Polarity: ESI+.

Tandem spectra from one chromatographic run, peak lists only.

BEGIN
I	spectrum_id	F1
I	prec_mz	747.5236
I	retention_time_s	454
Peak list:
[464.2813:1]
[747.5234:100]
END

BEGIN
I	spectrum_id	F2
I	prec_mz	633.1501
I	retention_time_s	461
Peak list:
[73.0468:2]
[167.0534:1]
[170.1225:1]
[207.0296:1]
[223.0637:4]
[224.0653:2]
[225.0597:3]
[226.0436:2]
[267.0012:1]
[267.9985:1]
[268.9958:2]
[281.0511:2]
[283.0485:1]
[285.0107:1]
[287.0093:2]
[298.0767:1]
[299.0638:2]
[300.0662:1]
[301.0594:2]
[329.2419:1]
[341.0156:1]
[342.0216:1]
[343.0160:1]
[355.0765:2]
[356.0704:3]
[357.0689:9]
[358.0655:1]
[359.0276:1]
[359.0650:1]
[360.0260:1]
[361.0261:1]
[372.1013:1]
[431.0907:1]
[630.6063:1]
[631.4395:1]
[633.1508:100]
END

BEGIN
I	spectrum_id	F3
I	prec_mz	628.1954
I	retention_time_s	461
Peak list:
[73.0486:8]
[147.0648:8]
[149.0446:5]
[167.0562:8]
[184.8925:5]
[223.0626:48]
[225.0412:16]
[227.0372:5]
[266.9980:25]
[281.0518:25]
[282.0548:5]
[283.0550:5]
[285.0079:20]
[286.0084:10]
[297.0881:6]
[299.0637:31]
[300.0612:15]
[301.0593:5]
[341.0169:10]
[342.0173:7]
[343.0123:5]
[355.0710:100]
[356.0725:23]
[357.0639:13]
[359.0293:10]
[360.0230:6]
[371.1009:16]
[372.1037:7]
[373.0968:7]
[429.0865:6]
[625.0397:15]
[626.4739:4]
END

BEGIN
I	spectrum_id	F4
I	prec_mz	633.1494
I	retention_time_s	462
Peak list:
[225.0594:2]
[281.0529:3]
[286.0077:3]
[299.0627:3]
[355.0700:4]
[356.0733:5]
[357.0673:4]
[361.0202:3]
[631.4048:3]
[631.5067:2]
[631.5613:3]
[633.1514:100]
END

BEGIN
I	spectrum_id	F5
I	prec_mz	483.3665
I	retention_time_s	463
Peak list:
[184.8913:11]
[483.3663:100]
END

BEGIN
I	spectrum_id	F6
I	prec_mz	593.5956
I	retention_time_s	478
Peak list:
[142.9388:5]
[147.1226:3]
[282.2766:6]
[309.3252:10]
[310.3112:100]
[311.3170:22]
[327.3359:35]
[328.3367:5]
[593.5963:7]
END

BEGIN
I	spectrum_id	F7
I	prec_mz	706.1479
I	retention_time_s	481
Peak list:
[184.0760:8]
[223.0665:6]
[320.3401:6]
[336.2642:5]
[551.3325:8]
[703.5261:7]
[706.1485:100]
END

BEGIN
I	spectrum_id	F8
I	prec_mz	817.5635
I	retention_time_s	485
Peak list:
[163.7614:3]
[560.5366:3]
[817.5643:100]
END

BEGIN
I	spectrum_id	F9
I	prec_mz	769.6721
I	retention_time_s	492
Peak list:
[126.0196:3]
[148.0041:12]
[164.9850:16]
[167.0730:3]
[179.0008:35]
[180.0031:3]
[180.9801:14]
[181.0002:8]
[194.9975:23]
[195.9951:6]
[196.9888:6]
[197.0118:12]
[198.0127:6]
[198.9958:4]
[210.9904:11]
[213.0048:13]
[214.0067:5]
[214.9901:5]
[229.0003:16]
[230.0115:3]
[232.0171:3]
[249.0806:8]
[263.0962:3]
[267.0871:5]
[339.3270:4]
[418.2677:3]
[435.2833:13]
[449.2911:3]
[465.2905:3]
[466.2960:9]
[467.2935:4]
[486.2605:6]
[488.2726:4]
[517.3986:3]
[599.4558:5]
[769.6726:100]
END

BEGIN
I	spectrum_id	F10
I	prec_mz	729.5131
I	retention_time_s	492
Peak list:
[284.8162:4]
[337.2511:7]
[338.2542:4]
[412.2876:12]
[685.4336:22]
[686.4423:17]
[727.4846:4]
[727.9647:6]
[729.5109:100]
END

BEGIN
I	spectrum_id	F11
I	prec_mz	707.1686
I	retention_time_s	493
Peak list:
[159.1169:2]
[184.0762:1]
[187.0385:1]
[193.1943:1]
[223.0646:2]
[224.0673:1]
[225.0439:2]
[225.0630:3]
[226.0439:1]
[268.9963:1]
[279.2311:1]
[281.0511:2]
[282.0517:2]
[283.0471:2]
[285.0087:1]
[286.0074:1]
[287.0078:1]
[299.0627:1]
[301.0666:1]
[343.0196:1]
[355.0673:4]
[356.0685:5]
[357.0648:4]
[358.0676:3]
[359.0305:2]
[360.0319:2]
[361.0288:1]
[371.0999:2]
[372.0999:1]
[373.1049:1]
[375.0850:1]
[430.0941:1]
[703.5970:1]
[705.4950:1]
[705.6006:2]
[707.1675:100]
END

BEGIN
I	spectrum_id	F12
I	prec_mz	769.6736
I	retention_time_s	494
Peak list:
[148.0035:8]
[164.9847:11]
[167.0732:5]
[175.1508:3]
[179.0018:35]
[180.0005:8]
[180.9788:9]
[182.9774:3]
[194.9957:22]
[195.9961:5]
[196.9728:7]
[197.0110:16]
[210.9910:15]
[213.0060:15]
[214.9856:8]
[229.0028:11]
[249.0814:7]
[263.0921:4]
[267.0893:9]
[281.1011:6]
[283.0954:6]
[341.2798:4]
[435.2784:10]
[436.2804:6]
[464.2790:4]
[466.2939:15]
[467.3004:5]
[486.2693:9]
[487.2631:4]
[488.2787:4]
[504.2741:4]
[519.3831:4]
[707.1567:4]
[709.1669:5]
[769.6737:100]
END

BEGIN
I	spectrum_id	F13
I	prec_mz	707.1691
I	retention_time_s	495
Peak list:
[149.0458:1]
[184.0730:1]
[207.0345:1]
[223.0641:2]
[224.0636:1]
[225.0525:2]
[267.0033:1]
[268.0027:1]
[281.0473:1]
[283.0577:1]
[284.8126:1]
[285.0106:1]
[286.0093:1]
[287.0107:1]
[299.0662:1]
[300.0602:1]
[301.0598:2]
[302.0612:1]
[341.0234:2]
[342.0160:1]
[343.0177:2]
[355.0710:4]
[356.0724:2]
[357.0681:3]
[358.0688:2]
[359.0264:2]
[360.0315:1]
[361.0277:1]
[362.0295:1]
[372.1057:1]
[373.1023:2]
[430.0841:1]
[431.0969:1]
[432.0900:1]
[705.5872:1]
[707.1686:100]
END

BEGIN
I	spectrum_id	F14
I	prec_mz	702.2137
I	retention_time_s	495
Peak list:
[73.0467:7]
[167.0529:6]
[207.0314:6]
[223.0646:43]
[224.0649:12]
[225.0450:8]
[267.0002:16]
[281.0503:13]
[282.0529:9]
[285.0109:17]
[286.0083:5]
[297.0790:7]
[299.0604:25]
[300.0680:8]
[301.0576:7]
[323.2767:6]
[341.0187:30]
[341.2849:7]
[342.0228:6]
[355.0700:100]
[356.0725:30]
[357.0697:12]
[359.0263:26]
[360.0264:6]
[361.0259:6]
[371.1013:21]
[372.1049:8]
[373.1083:8]
[416.3144:9]
[417.3235:8]
[429.0876:13]
[430.0909:9]
[431.0892:5]
[445.1169:7]
[467.3070:5]
[699.5804:5]
END

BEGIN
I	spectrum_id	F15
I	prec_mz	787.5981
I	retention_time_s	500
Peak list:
[109.0993:2]
[148.0035:11]
[184.0726:4]
[187.0367:100]
[188.0391:11]
[189.0386:2]
[205.0525:2]
[235.1374:2]
[361.2588:2]
[486.2661:17]
[487.2654:6]
[488.2781:8]
[489.2746:3]
[504.2719:7]
[505.2794:3]
[508.2468:11]
[620.4220:2]
[621.4343:3]
[623.5536:9]
[624.5497:4]
[661.5157:3]
[783.6757:2]
[785.5806:3]
[787.6008:45]
END

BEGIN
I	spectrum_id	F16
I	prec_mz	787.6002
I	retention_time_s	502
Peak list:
[146.0933:2]
[148.0044:11]
[184.0759:7]
[187.0366:100]
[188.0394:6]
[205.0442:2]
[284.8120:3]
[361.2506:3]
[486.2669:13]
[487.2750:4]
[488.2762:5]
[489.2604:2]
[504.2703:3]
[508.2531:7]
[509.2430:3]
[587.5550:2]
[623.5543:10]
[624.5490:7]
[662.5222:2]
[720.5435:2]
[785.2651:2]
[785.5599:2]
[785.6061:3]
[787.5992:43]
END

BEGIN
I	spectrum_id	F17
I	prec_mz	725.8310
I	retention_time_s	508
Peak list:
[117.9614:7]
[137.1337:7]
[157.1229:10]
[187.1492:9]
[467.3131:9]
[685.4356:69]
[686.4422:25]
[687.4277:8]
[722.6133:10]
[723.4719:7]
[725.8282:100]
END

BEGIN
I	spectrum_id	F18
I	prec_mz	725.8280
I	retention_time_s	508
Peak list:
[190.8985:3]
[409.2729:4]
[495.2584:4]
[525.3597:4]
[551.3250:7]
[685.4312:26]
[686.4368:10]
[687.4467:3]
[722.4918:5]
[722.6025:5]
[723.4855:4]
[725.8310:100]
END

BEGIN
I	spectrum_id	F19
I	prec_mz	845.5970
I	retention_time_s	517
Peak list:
[788.4984:7]
[789.5094:5]
[845.5985:100]
END

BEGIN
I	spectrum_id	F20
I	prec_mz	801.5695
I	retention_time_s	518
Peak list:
[228.2023:1]
[356.0710:2]
[464.2831:2]
[625.4126:1]
[626.4181:1]
[683.3779:1]
[798.5253:2]
[798.7738:3]
[799.5311:1]
[799.6047:1]
[801.5700:100]
END

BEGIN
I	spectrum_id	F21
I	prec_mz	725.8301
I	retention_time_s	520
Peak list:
[99.0796:3]
[107.0869:3]
[133.0999:2]
[313.2704:2]
[324.1971:2]
[423.3637:2]
[438.2872:2]
[438.8022:2]
[439.2037:2]
[467.3043:3]
[495.2650:4]
[680.4589:2]
[685.4370:14]
[686.4377:5]
[687.4407:2]
[723.3572:2]
[725.8279:100]
END

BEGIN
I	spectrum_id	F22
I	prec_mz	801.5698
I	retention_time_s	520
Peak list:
[159.1165:5]
[281.0498:5]
[299.0620:6]
[625.4304:6]
[639.5432:5]
[801.5692:100]
END

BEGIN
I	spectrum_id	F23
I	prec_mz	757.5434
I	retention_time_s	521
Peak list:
[117.0922:2]
[148.0022:2]
[184.0718:5]
[486.2624:3]
[504.2719:1]
[755.6020:4]
[757.5434:100]
END

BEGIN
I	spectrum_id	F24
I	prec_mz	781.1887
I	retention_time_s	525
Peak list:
[73.0482:2]
[149.0459:2]
[187.0355:3]
[223.0636:5]
[224.0648:1]
[225.0423:1]
[267.0025:3]
[268.0006:1]
[268.9957:2]
[281.0500:2]
[282.0515:2]
[283.0522:2]
[285.0112:2]
[286.0098:2]
[297.0852:2]
[299.0625:2]
[300.0658:2]
[301.0582:3]
[341.0231:3]
[342.0176:2]
[343.0096:1]
[355.0698:10]
[356.0706:9]
[357.0680:10]
[358.0707:2]
[359.0282:3]
[360.0275:2]
[361.0276:3]
[371.1008:4]
[372.1017:3]
[373.0962:3]
[429.0908:2]
[430.0931:2]
[431.0888:3]
[486.2669:2]
[781.1875:100]
END

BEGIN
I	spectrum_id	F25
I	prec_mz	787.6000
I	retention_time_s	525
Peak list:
[80.9471:2]
[148.0034:8]
[184.0733:2]
[187.0365:100]
[188.0414:13]
[205.0515:2]
[284.8162:3]
[486.2649:8]
[487.2640:3]
[488.2853:4]
[489.2816:3]
[502.2568:2]
[504.2804:3]
[505.2805:2]
[508.2395:3]
[621.5215:2]
[623.5513:8]
[624.5521:7]
[625.5621:2]
[784.1857:53]
[785.1844:44]
[785.5792:5]
[787.6021:53]
END

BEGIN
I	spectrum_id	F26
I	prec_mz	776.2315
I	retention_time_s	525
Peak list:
[147.0660:5]
[149.0452:8]
[167.0557:5]
[207.0338:5]
[221.0856:4]
[223.0640:26]
[224.0643:6]
[225.0441:9]
[266.9985:9]
[281.0508:22]
[282.0509:6]
[283.0448:5]
[285.0101:16]
[297.0803:10]
[299.0615:33]
[300.0646:9]
[301.0613:5]
[341.0170:14]
[342.0174:6]
[343.0157:5]
[355.0704:100]
[356.0708:33]
[357.0706:26]
[358.0716:4]
[359.0298:26]
[360.0272:7]
[371.1005:33]
[372.1019:9]
[373.0921:7]
[415.0353:5]
[429.0874:27]
[430.0915:9]
[431.0861:6]
[445.1177:7]
[503.1092:5]
[772.6730:4]
END

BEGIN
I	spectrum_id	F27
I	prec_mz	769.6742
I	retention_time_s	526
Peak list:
[148.0054:6]
[164.9844:5]
[166.9875:2]
[167.0708:5]
[179.0014:30]
[180.0037:5]
[180.9818:8]
[194.9969:17]
[195.9935:5]
[196.9743:4]
[197.0110:8]
[197.9764:2]
[198.9954:3]
[210.9899:6]
[213.0065:12]
[214.0109:3]
[214.9907:3]
[229.0009:15]
[249.0754:4]
[263.0947:3]
[267.0881:4]
[268.0934:3]
[281.1044:5]
[355.0666:2]
[417.2678:5]
[435.2747:6]
[436.2762:3]
[449.2945:3]
[466.2976:4]
[467.3059:3]
[486.2732:2]
[487.2741:3]
[488.2870:3]
[766.4985:2]
[766.6208:3]
[769.6730:100]
END

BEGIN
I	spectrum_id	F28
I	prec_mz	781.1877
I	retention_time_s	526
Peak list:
[149.0476:2]
[165.0905:2]
[187.0384:4]
[223.0620:2]
[224.0675:2]
[225.0668:2]
[268.9936:2]
[281.0535:3]
[285.0093:3]
[287.0071:2]
[297.0806:1]
[299.0635:4]
[300.0636:2]
[301.0637:2]
[341.0200:3]
[342.0147:1]
[343.0182:2]
[355.0713:10]
[356.0696:8]
[357.0703:8]
[358.0670:3]
[359.0234:3]
[359.0663:2]
[360.0280:1]
[361.0284:3]
[371.1007:6]
[372.1009:3]
[373.0987:3]
[415.0364:1]
[417.0400:1]
[430.0927:2]
[431.0880:2]
[486.2603:2]
[726.1719:2]
[777.8288:1]
[781.1881:100]
END

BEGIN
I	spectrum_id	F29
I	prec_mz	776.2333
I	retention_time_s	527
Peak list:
[73.0469:9]
[149.0453:11]
[223.0658:24]
[224.0653:4]
[225.0458:6]
[267.0001:13]
[268.0028:7]
[281.0505:27]
[285.0060:8]
[286.0089:6]
[297.0845:9]
[299.0612:35]
[300.0671:9]
[341.0191:18]
[342.0140:5]
[343.0105:4]
[345.2373:5]
[355.0693:100]
[356.0696:34]
[357.0691:20]
[358.0681:4]
[359.0317:31]
[360.0305:8]
[361.0247:15]
[371.1014:27]
[372.1057:14]
[373.0947:10]
[415.0388:9]
[429.0892:33]
[430.0898:8]
[431.0913:8]
[445.1195:5]
[446.1140:5]
[447.1152:6]
[772.6796:10]
[773.6758:8]
END

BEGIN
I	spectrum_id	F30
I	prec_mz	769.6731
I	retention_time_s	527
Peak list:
[81.0319:3]
[109.1019:4]
[121.1009:3]
[148.0037:4]
[164.9847:11]
[167.0704:6]
[179.0001:33]
[179.9991:4]
[180.9819:11]
[181.9825:4]
[194.9964:24]
[195.9957:3]
[196.9792:3]
[197.0118:16]
[197.9779:3]
[198.9895:8]
[210.9908:8]
[211.9880:2]
[213.0064:18]
[214.9858:10]
[229.0001:14]
[233.0492:3]
[247.0147:3]
[249.0807:4]
[263.0951:6]
[267.0901:7]
[281.1094:4]
[283.0828:3]
[417.2671:3]
[435.2799:5]
[436.2792:5]
[449.2972:3]
[466.2860:4]
[486.2650:4]
[766.5230:3]
[769.6729:100]
END

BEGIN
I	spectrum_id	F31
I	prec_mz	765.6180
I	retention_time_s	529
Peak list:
[95.0865:13]
[121.1018:14]
[126.0213:12]
[133.1008:10]
[148.0046:21]
[149.1357:11]
[151.0774:14]
[164.9863:24]
[167.0714:100]
[168.0755:10]
[179.0011:94]
[180.9781:11]
[194.9975:72]
[197.0128:45]
[198.0147:13]
[198.9930:20]
[207.1052:24]
[210.9924:14]
[213.0086:31]
[214.9882:10]
[229.0020:20]
[249.0821:13]
[267.0918:22]
[281.1093:16]
[435.2823:21]
[449.2888:14]
[449.4178:10]
[464.2798:60]
[465.2900:18]
[466.3008:42]
[486.2633:20]
[597.4469:68]
[598.4543:26]
[762.5867:10]
[763.5218:10]
[765.6285:39]
END

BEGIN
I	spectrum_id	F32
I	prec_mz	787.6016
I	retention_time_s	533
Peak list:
[148.0034:3]
[149.0061:1]
[187.0368:100]
[188.0391:9]
[205.0466:2]
[213.1611:1]
[486.2639:6]
[487.2642:2]
[488.2778:3]
[504.2766:3]
[508.2409:2]
[620.4327:2]
[621.5394:2]
[623.5569:7]
[624.5506:3]
[661.5100:1]
[784.1767:3]
[785.1840:3]
[785.5883:5]
[785.6927:2]
[787.5977:52]
END

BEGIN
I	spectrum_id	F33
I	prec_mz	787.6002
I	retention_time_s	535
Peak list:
[148.0040:7]
[187.0370:100]
[188.0407:10]
[205.0479:3]
[486.2640:9]
[488.2732:4]
[504.2768:3]
[508.2389:2]
[623.5548:11]
[624.5569:5]
[661.5278:2]
[784.1921:3]
[785.1821:2]
[785.5879:4]
[787.5990:64]
END

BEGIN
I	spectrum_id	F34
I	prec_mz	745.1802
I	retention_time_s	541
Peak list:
[146.0947:5]
[149.0437:4]
[151.0746:5]
[175.1284:5]
[175.1475:5]
[183.1082:5]
[191.1088:8]
[203.1053:6]
[227.1826:4]
[281.0545:4]
[299.0614:7]
[384.2339:4]
[438.2901:6]
[464.2799:17]
[465.2823:12]
[742.6313:4]
[743.4854:7]
[745.1733:100]
END

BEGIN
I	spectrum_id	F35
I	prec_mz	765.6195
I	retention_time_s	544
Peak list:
[95.0869:7]
[109.1023:9]
[121.1002:8]
[123.1148:6]
[126.0231:5]
[135.1157:5]
[149.1332:14]
[163.1487:5]
[164.9850:12]
[167.0702:100]
[168.0729:10]
[177.1624:7]
[179.0012:45]
[180.9807:13]
[189.1619:6]
[193.0879:5]
[194.9951:28]
[197.0118:25]
[198.9924:6]
[203.1799:9]
[207.1019:20]
[210.9911:20]
[213.0073:11]
[214.9814:7]
[215.1808:9]
[229.0014:25]
[257.2319:5]
[267.0908:6]
[281.1083:5]
[283.0839:5]
[313.2882:6]
[435.2769:13]
[449.2924:7]
[464.2857:15]
[466.2953:8]
[765.6180:16]
END

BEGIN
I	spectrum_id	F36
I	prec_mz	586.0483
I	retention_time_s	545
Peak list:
[302.2960:5]
[393.9700:8]
[413.9892:8]
[433.9817:6]
[455.9892:8]
[475.9974:17]
[558.0171:100]
[559.0180:13]
[583.3047:5]
[584.5295:16]
[586.0436:36]
END

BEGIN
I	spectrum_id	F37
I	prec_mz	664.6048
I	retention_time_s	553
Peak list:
[109.0996:5]
[119.0866:9]
[121.1031:5]
[135.1203:9]
[147.1156:5]
[149.1343:7]
[191.1740:6]
[227.2009:5]
[282.2807:8]
[311.2962:11]
[359.0279:5]
[369.3540:4]
[380.3328:5]
[439.2011:17]
[495.2654:42]
[496.2708:16]
[551.3242:25]
[552.3343:16]
[607.3951:10]
[609.4070:5]
[662.5884:7]
[664.6019:100]
END

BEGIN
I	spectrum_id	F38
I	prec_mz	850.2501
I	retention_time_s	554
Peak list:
[73.0476:4]
[147.0673:4]
[149.0454:4]
[223.0638:22]
[224.0636:4]
[225.0462:4]
[267.0009:10]
[281.0511:14]
[282.0515:5]
[283.0509:3]
[285.0115:13]
[287.0089:4]
[297.0813:8]
[299.0632:21]
[300.0632:5]
[301.0612:6]
[341.0190:19]
[342.0189:5]
[343.0184:4]
[355.0714:100]
[356.0707:32]
[357.0689:20]
[358.0637:3]
[359.0292:24]
[360.0262:8]
[361.0296:5]
[371.1012:31]
[372.1014:14]
[373.0957:7]
[415.0356:4]
[429.0897:24]
[430.0886:11]
[431.0888:6]
[445.1203:9]
[446.1215:3]
[447.1187:3]
END

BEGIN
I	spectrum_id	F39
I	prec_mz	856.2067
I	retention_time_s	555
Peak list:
[73.0468:5]
[115.0757:4]
[223.0649:6]
[267.0093:4]
[267.9936:5]
[268.9963:5]
[281.0497:9]
[282.0529:6]
[283.0485:11]
[287.0032:6]
[297.0830:4]
[298.0872:5]
[299.0656:10]
[300.0629:7]
[301.0585:8]
[341.0152:4]
[342.0184:3]
[343.0185:5]
[355.0705:23]
[356.0715:21]
[357.0691:26]
[358.0650:10]
[359.0309:10]
[360.0312:6]
[361.0272:7]
[371.1015:3]
[372.1036:8]
[373.0978:8]
[429.0902:7]
[430.0899:9]
[431.0813:7]
[856.2057:100]
END

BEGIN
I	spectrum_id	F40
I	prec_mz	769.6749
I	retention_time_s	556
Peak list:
[164.9851:12]
[167.0699:7]
[168.0768:4]
[179.0011:48]
[180.0030:6]
[180.9815:15]
[182.9977:5]
[194.9961:33]
[195.9988:6]
[196.9756:6]
[197.0105:16]
[198.9924:12]
[207.1039:2]
[210.9920:10]
[211.9915:5]
[213.0062:21]
[214.0052:3]
[214.9859:9]
[229.0022:12]
[230.0016:6]
[230.9998:3]
[231.2142:2]
[247.0109:5]
[249.0808:4]
[263.0971:5]
[265.0750:3]
[267.0906:9]
[281.1077:6]
[282.1128:2]
[283.0866:3]
[297.0975:3]
[417.2663:3]
[435.2778:8]
[450.2980:3]
[766.6204:4]
[769.6743:100]
END
